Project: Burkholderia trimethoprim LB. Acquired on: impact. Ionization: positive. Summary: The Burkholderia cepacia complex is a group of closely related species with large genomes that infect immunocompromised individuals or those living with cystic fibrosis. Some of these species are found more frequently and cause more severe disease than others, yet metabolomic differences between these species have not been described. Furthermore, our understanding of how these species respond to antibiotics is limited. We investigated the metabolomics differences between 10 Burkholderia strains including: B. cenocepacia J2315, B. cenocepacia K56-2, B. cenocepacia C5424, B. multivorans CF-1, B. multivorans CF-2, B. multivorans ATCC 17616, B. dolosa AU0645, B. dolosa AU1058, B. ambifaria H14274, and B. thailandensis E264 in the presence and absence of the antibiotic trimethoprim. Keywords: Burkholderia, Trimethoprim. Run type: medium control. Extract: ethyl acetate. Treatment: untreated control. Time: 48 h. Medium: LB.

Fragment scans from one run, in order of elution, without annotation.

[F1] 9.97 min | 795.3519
| m/z | rel. int. |
|---|---|
| 409.1745 | 999 |
| 410.1779 | 191 |
| 411.1937 | 40 |
| 795.3602 | 123 |

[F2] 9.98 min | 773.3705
| m/z | rel. int. |
|---|---|
| 83.0497 | 26 |
| 101.0587 | 21 |
| 175.0150 | 122 |
| 231.0770 | 79 |
| 275.0669 | 84 |
| 331.1298 | 999 |
| 332.1333 | 147 |
| 333.1373 | 27 |
| 387.1920 | 956 |
| 388.1966 | 212 |
| 389.1951 | 26 |
| 773.3762 | 56 |

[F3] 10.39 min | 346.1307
| m/z | rel. int. |
|---|---|
| 145.1008 | 46 |
| 155.0250 | 79 |
| 187.1479 | 89 |
| 195.0561 | 116 |
| 211.0885 | 75 |
| 212.0837 | 201 |
| 213.0671 | 59 |
| 214.0811 | 69 |
| 254.0942 | 107 |
| 268.1445 | 56 |
| 346.1333 | 999 |

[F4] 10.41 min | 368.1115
| m/z | rel. int. |
|---|---|
| 218.1180 | 47 |
| 274.1789 | 54 |
| 275.0683 | 60 |
| 296.1605 | 102 |
| 332.1380 | 999 |
| 333.1404 | 214 |
| 334.1356 | 138 |
| 368.1133 | 70 |

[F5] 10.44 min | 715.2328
| m/z | rel. int. |
|---|---|
| 218.1162 | 38 |
| 240.0991 | 22 |
| 274.1800 | 49 |
| 275.0678 | 59 |
| 276.0760 | 60 |
| 277.0697 | 22 |
| 296.1612 | 81 |
| 332.1386 | 999 |
| 333.1425 | 187 |
| 334.1359 | 287 |
| 335.1403 | 47 |
| 367.1291 | 30 |
| 368.1153 | 350 |
| 369.1196 | 89 |
| 370.1125 | 198 |
| 371.1146 | 33 |
| 372.1087 | 23 |
| 386.1257 | 57 |
| 388.1240 | 33 |
| 713.2397 | 43 |
| 715.2377 | 71 |

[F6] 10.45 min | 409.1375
| m/z | rel. int. |
|---|---|
| 218.1178 | 136 |
| 254.0916 | 52 |
| 274.1798 | 67 |
| 275.0667 | 137 |
| 276.0747 | 74 |
| 296.1640 | 72 |
| 332.1382 | 999 |
| 333.1407 | 127 |
| 334.1367 | 111 |
| 368.1149 | 427 |
| 369.1181 | 70 |
| 370.1129 | 132 |
| 386.1265 | 116 |

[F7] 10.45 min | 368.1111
| m/z | rel. int. |
|---|---|
| 109.0644 | 27 |
| 190.1223 | 57 |
| 218.1185 | 56 |
| 260.0442 | 64 |
| 274.1799 | 52 |
| 275.0675 | 89 |
| 276.0745 | 30 |
| 296.1613 | 82 |
| 332.1385 | 999 |
| 333.1422 | 182 |
| 334.1365 | 179 |
| 335.1384 | 21 |
| 368.1154 | 74 |

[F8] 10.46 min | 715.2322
| m/z | rel. int. |
|---|---|
| 218.1158 | 29 |
| 274.1799 | 48 |
| 275.0684 | 70 |
| 276.0751 | 50 |
| 277.0687 | 29 |
| 296.1619 | 71 |
| 332.1387 | 999 |
| 333.1421 | 192 |
| 334.1364 | 316 |
| 335.1405 | 46 |
| 368.1155 | 314 |
| 369.1189 | 88 |
| 370.1127 | 246 |
| 371.1172 | 34 |
| 372.1084 | 26 |
| 386.1258 | 66 |
| 388.1236 | 32 |
| 713.2386 | 47 |
| 715.2393 | 72 |

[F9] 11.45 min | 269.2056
| m/z | rel. int. |
|---|---|
| 95.0849 | 28 |
| 98.9842 | 187 |
| 269.2080 | 999 |

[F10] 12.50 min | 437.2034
| m/z | rel. int. |
|---|---|
| 113.0274 | 33 |
| 149.0233 | 71 |
| 160.9906 | 36 |
| 167.9957 | 56 |
| 177.0010 | 99 |
| 186.0067 | 122 |
| 195.0120 | 236 |
| 204.0169 | 91 |
| 204.9797 | 179 |
| 217.0527 | 104 |
| 222.9911 | 144 |
| 235.0641 | 165 |
| 241.0011 | 76 |
| 242.0694 | 58 |
| 247.0634 | 45 |
| 251.0753 | 122 |
| 253.0743 | 94 |
| 261.0429 | 323 |
| 262.0467 | 43 |
| 265.0754 | 48 |
| 270.0998 | 108 |
| 271.0858 | 62 |
| 279.0541 | 268 |
| 279.1059 | 274 |
| 280.0581 | 35 |
| 297.0638 | 282 |
| 298.0677 | 37 |
| 298.1324 | 311 |
| 307.1373 | 749 |
| 308.1423 | 54 |
| 315.0734 | 37 |
| 316.1417 | 56 |
| 335.1172 | 53 |
| 353.1283 | 69 |
| 409.1825 | 83 |
| 437.2079 | 999 |

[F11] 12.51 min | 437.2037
| m/z | rel. int. |
|---|---|
| 131.0373 | 38 |
| 149.0232 | 71 |
| 160.9912 | 41 |
| 167.9963 | 70 |
| 177.0013 | 105 |
| 186.0069 | 130 |
| 195.0121 | 189 |
| 204.0173 | 73 |
| 204.9803 | 196 |
| 217.0531 | 120 |
| 222.9908 | 160 |
| 235.0638 | 131 |
| 241.0008 | 72 |
| 242.0685 | 40 |
| 247.0637 | 57 |
| 251.0744 | 95 |
| 253.0744 | 99 |
| 261.0428 | 312 |
| 265.0740 | 65 |
| 270.1011 | 100 |
| 271.0845 | 46 |
| 279.0536 | 280 |
| 279.1060 | 213 |
| 280.0566 | 37 |
| 288.1110 | 36 |
| 297.0636 | 233 |
| 298.0668 | 32 |
| 298.1323 | 361 |
| 307.1371 | 808 |
| 308.1401 | 58 |
| 315.0748 | 46 |
| 316.1430 | 57 |
| 335.1158 | 57 |
| 353.1261 | 75 |
| 409.1840 | 70 |
| 437.2077 | 999 |

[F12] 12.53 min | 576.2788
| m/z | rel. int. |
|---|---|
| 149.0227 | 32 |
| 186.0067 | 24 |
| 195.0119 | 32 |
| 214.0380 | 26 |
| 223.0433 | 45 |
| 242.0692 | 33 |
| 251.0746 | 64 |
| 261.0429 | 24 |
| 279.0531 | 20 |
| 279.1058 | 46 |
| 301.1403 | 999 |
| 302.1440 | 95 |
| 307.1370 | 52 |
| 427.0701 | 20 |
| 437.2080 | 309 |
| 437.7097 | 169 |
| 438.2117 | 48 |
| 539.1954 | 21 |

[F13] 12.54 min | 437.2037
| m/z | rel. int. |
|---|---|
| 113.0271 | 42 |
| 149.0226 | 86 |
| 160.9903 | 36 |
| 167.9960 | 90 |
| 177.0014 | 114 |
| 186.0066 | 136 |
| 195.0123 | 230 |
| 204.0171 | 76 |
| 204.9799 | 197 |
| 217.0529 | 116 |
| 222.9909 | 129 |
| 235.0630 | 123 |
| 241.0015 | 64 |
| 242.0690 | 49 |
| 247.0634 | 54 |
| 251.0750 | 93 |
| 253.0738 | 100 |
| 261.0430 | 315 |
| 262.0469 | 43 |
| 265.0745 | 54 |
| 270.1004 | 102 |
| 271.0850 | 48 |
| 279.0532 | 292 |
| 279.1060 | 246 |
| 280.0569 | 42 |
| 297.0642 | 264 |
| 298.1319 | 365 |
| 299.1348 | 32 |
| 307.1370 | 760 |
| 308.1399 | 64 |
| 315.0748 | 38 |
| 316.1425 | 57 |
| 335.1158 | 63 |
| 353.1283 | 66 |
| 409.1841 | 72 |
| 437.2077 | 999 |

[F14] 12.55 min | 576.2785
| m/z | rel. int. |
|---|---|
| 149.0229 | 28 |
| 186.0070 | 22 |
| 195.0120 | 24 |
| 214.0385 | 22 |
| 223.0435 | 45 |
| 242.0694 | 39 |
| 251.0748 | 68 |
| 261.0424 | 22 |
| 279.0539 | 21 |
| 279.1059 | 44 |
| 298.1318 | 20 |
| 301.1403 | 999 |
| 302.1439 | 93 |
| 307.1375 | 51 |
| 427.0696 | 23 |
| 437.2078 | 315 |
| 437.7095 | 164 |
| 438.2106 | 52 |
| 483.1324 | 20 |
| 539.1945 | 23 |

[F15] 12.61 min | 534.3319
| m/z | rel. int. |
|---|---|
| 89.0600 | 40 |
| 133.0860 | 54 |
| 532.3309 | 37 |
| 534.3369 | 999 |

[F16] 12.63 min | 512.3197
| m/z | rel. int. |
|---|---|
| 89.0589 | 57 |
| 133.0857 | 59 |
| 177.1114 | 37 |
| 221.1388 | 26 |
| 512.3228 | 999 |

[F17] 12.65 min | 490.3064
| m/z | rel. int. |
|---|---|
| 80.0544 | 26 |
| 89.0596 | 76 |
| 133.0865 | 51 |
| 177.1115 | 49 |
| 221.1377 | 34 |
| 243.1514 | 27 |
| 395.7285 | 36 |
| 406.2471 | 31 |
| 488.3053 | 27 |
| 490.3100 | 999 |

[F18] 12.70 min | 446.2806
| m/z | rel. int. |
|---|---|
| 89.0598 | 81 |
| 102.0680 | 26 |
| 133.0853 | 68 |
| 155.0985 | 20 |
| 177.1114 | 46 |
| 199.1259 | 26 |
| 221.1374 | 30 |
| 243.1517 | 18 |
| 362.2220 | 42 |
| 444.2777 | 24 |
| 446.2839 | 999 |

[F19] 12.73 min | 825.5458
| m/z | rel. int. |
|---|---|
| 825.5526 | 999 |

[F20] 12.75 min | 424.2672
| m/z | rel. int. |
|---|---|
| 89.0600 | 100 |
| 133.0854 | 56 |
| 177.1124 | 57 |
| 422.2650 | 42 |
| 424.2707 | 999 |

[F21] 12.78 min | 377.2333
| m/z | rel. int. |
|---|---|
| 89.0600 | 39 |
| 161.0645 | 44 |
| 183.0777 | 48 |
| 189.0422 | 74 |
| 205.0900 | 43 |
| 207.0540 | 52 |
| 233.0695 | 173 |
| 251.0793 | 62 |
| 271.1305 | 136 |
| 277.0964 | 83 |
| 293.1439 | 96 |
| 321.1247 | 53 |
| 375.2498 | 117 |
| 377.2362 | 999 |

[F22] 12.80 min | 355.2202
| m/z | rel. int. |
|---|---|
| 161.0642 | 96 |
| 183.0777 | 49 |
| 189.0419 | 117 |
| 205.0895 | 55 |
| 207.0526 | 68 |
| 227.1034 | 67 |
| 233.0686 | 208 |
| 249.1166 | 123 |
| 251.0797 | 86 |
| 271.1287 | 98 |
| 277.0951 | 121 |
| 321.1219 | 68 |
| 355.2234 | 999 |

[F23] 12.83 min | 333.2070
| m/z | rel. int. |
|---|---|
| 91.0543 | 52 |
| 145.0172 | 74 |
| 161.0637 | 67 |
| 163.0270 | 50 |
| 183.0773 | 85 |
| 189.0421 | 133 |
| 205.0899 | 86 |
| 207.0529 | 70 |
| 227.1048 | 94 |
| 233.0698 | 169 |
| 249.1171 | 66 |
| 251.0788 | 77 |
| 277.0961 | 95 |
| 321.1205 | 45 |
| 333.2101 | 999 |

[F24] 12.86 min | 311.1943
| m/z | rel. int. |
|---|---|
| 100.9906 | 53 |
| 119.0490 | 47 |
| 139.0509 | 62 |
| 145.0174 | 109 |
| 161.0637 | 140 |
| 163.0278 | 80 |
| 183.0774 | 84 |
| 189.0424 | 169 |
| 205.0905 | 128 |
| 207.0544 | 83 |
| 227.1042 | 153 |
| 233.0697 | 173 |
| 251.0799 | 101 |
| 277.0963 | 116 |
| 311.1973 | 999 |

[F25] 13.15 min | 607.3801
| m/z | rel. int. |
|---|---|
| 80.0543 | 32 |
| 89.0595 | 85 |
| 102.0682 | 36 |
| 133.0851 | 77 |
| 177.1113 | 42 |
| 221.1396 | 29 |
| 305.2461 | 37 |
| 516.3124 | 85 |
| 516.8143 | 44 |
| 605.4130 | 91 |
| 607.3830 | 999 |

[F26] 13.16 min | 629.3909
| m/z | rel. int. |
|---|---|
| 89.0599 | 30 |
| 133.0859 | 40 |
| 177.1121 | 30 |
| 627.4182 | 66 |
| 629.3965 | 999 |

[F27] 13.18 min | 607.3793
| m/z | rel. int. |
|---|---|
| 89.0597 | 46 |
| 133.0860 | 38 |
| 516.3181 | 27 |
| 604.9012 | 28 |
| 605.4111 | 73 |
| 607.3832 | 999 |

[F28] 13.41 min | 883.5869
| m/z | rel. int. |
|---|---|
| 880.6465 | 7 |
| 883.5939 | 999 |

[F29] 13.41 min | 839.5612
| m/z | rel. int. |
|---|---|
| 839.5682 | 999 |

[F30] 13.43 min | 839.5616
| m/z | rel. int. |
|---|---|
| 839.5685 | 999 |

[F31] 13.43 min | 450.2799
| m/z | rel. int. |
|---|---|
| 89.0595 | 201 |
| 133.0853 | 106 |
| 177.1111 | 55 |
| 189.0422 | 39 |
| 196.0847 | 47 |
| 218.0988 | 50 |
| 221.1363 | 41 |
| 233.0694 | 86 |
| 240.1101 | 62 |
| 249.1181 | 40 |
| 262.1228 | 39 |
| 277.0948 | 93 |
| 337.1683 | 90 |
| 337.6691 | 36 |
| 351.2000 | 251 |
| 351.7008 | 85 |
| 359.1818 | 203 |
| 359.6840 | 84 |
| 450.2833 | 999 |

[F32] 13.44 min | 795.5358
| m/z | rel. int. |
|---|---|
| 795.5427 | 999 |

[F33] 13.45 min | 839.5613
| m/z | rel. int. |
|---|---|
| 839.5691 | 999 |

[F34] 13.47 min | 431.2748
| m/z | rel. int. |
|---|---|
| 80.0543 | 32 |
| 89.0596 | 108 |
| 102.0676 | 28 |
| 133.0854 | 84 |
| 155.0988 | 33 |
| 177.1110 | 46 |
| 199.1248 | 27 |
| 340.2083 | 65 |
| 429.2722 | 53 |
| 431.2793 | 999 |

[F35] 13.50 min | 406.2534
| m/z | rel. int. |
|---|---|
| 89.0598 | 90 |
| 133.0846 | 42 |
| 145.0181 | 32 |
| 161.0649 | 40 |
| 174.0720 | 29 |
| 183.0768 | 40 |
| 189.0426 | 86 |
| 196.0838 | 25 |
| 205.0898 | 35 |
| 207.0536 | 47 |
| 218.0984 | 36 |
| 227.1024 | 28 |
| 233.0687 | 174 |
| 240.1113 | 26 |
| 249.1168 | 28 |
| 251.0801 | 64 |
| 259.0852 | 29 |
| 271.1289 | 63 |
| 277.0955 | 111 |
| 293.1431 | 83 |
| 303.1109 | 28 |
| 307.1725 | 32 |
| 315.1557 | 163 |
| 315.6566 | 53 |
| 321.1224 | 60 |
| 365.1464 | 34 |
| 406.2570 | 999 |

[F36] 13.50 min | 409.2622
| m/z | rel. int. |
|---|---|
| 80.0544 | 56 |
| 89.0595 | 196 |
| 102.0681 | 55 |
| 133.0854 | 195 |
| 155.0990 | 47 |
| 177.1113 | 86 |
| 318.1955 | 67 |
| 407.2612 | 120 |
| 407.7591 | 47 |
| 409.2659 | 999 |

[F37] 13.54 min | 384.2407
| m/z | rel. int. |
|---|---|
| 89.0590 | 28 |
| 145.0171 | 45 |
| 161.0643 | 46 |
| 163.0264 | 22 |
| 174.0714 | 28 |
| 183.0772 | 33 |
| 189.0427 | 80 |
| 196.0839 | 34 |
| 205.0913 | 28 |
| 207.0542 | 58 |
| 227.1033 | 31 |
| 233.0692 | 173 |
| 240.1126 | 26 |
| 249.1168 | 60 |
| 251.0797 | 63 |
| 259.0847 | 31 |
| 271.1300 | 140 |
| 277.0954 | 119 |
| 293.1439 | 124 |
| 303.1117 | 28 |
| 321.1216 | 58 |
| 365.1491 | 27 |
| 384.2446 | 999 |

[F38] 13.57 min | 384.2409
| m/z | rel. int. |
|---|---|
| 89.0591 | 49 |
| 145.0155 | 64 |
| 161.0629 | 47 |
| 183.0775 | 54 |
| 189.0432 | 105 |
| 233.0692 | 197 |
| 249.1158 | 63 |
| 251.0794 | 63 |
| 271.1299 | 140 |
| 277.0948 | 162 |
| 293.1432 | 127 |
| 321.1200 | 63 |
| 384.2447 | 999 |

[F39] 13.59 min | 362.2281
| m/z | rel. int. |
|---|---|
| 89.0600 | 43 |
| 145.0166 | 57 |
| 161.0640 | 65 |
| 174.0717 | 38 |
| 183.0784 | 71 |
| 189.0433 | 113 |
| 196.0855 | 47 |
| 205.0908 | 80 |
| 207.0520 | 70 |
| 218.0970 | 26 |
| 227.1037 | 74 |
| 233.0687 | 223 |
| 249.1167 | 123 |
| 251.0790 | 87 |
| 271.1301 | 114 |
| 277.0955 | 147 |
| 321.1215 | 46 |
| 362.2315 | 999 |

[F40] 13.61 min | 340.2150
| m/z | rel. int. |
|---|---|
| 100.9907 | 25 |
| 139.0519 | 22 |
| 145.0165 | 70 |
| 161.0643 | 92 |
| 163.0273 | 45 |
| 174.0720 | 24 |
| 183.0779 | 100 |
| 189.0424 | 122 |
| 205.0902 | 83 |
| 207.0540 | 56 |
| 227.1037 | 113 |
| 233.0691 | 178 |
| 234.0732 | 20 |
| 249.1170 | 76 |
| 251.0790 | 63 |
| 259.0852 | 21 |
| 277.0956 | 92 |
| 321.1210 | 38 |
| 340.2184 | 999 |
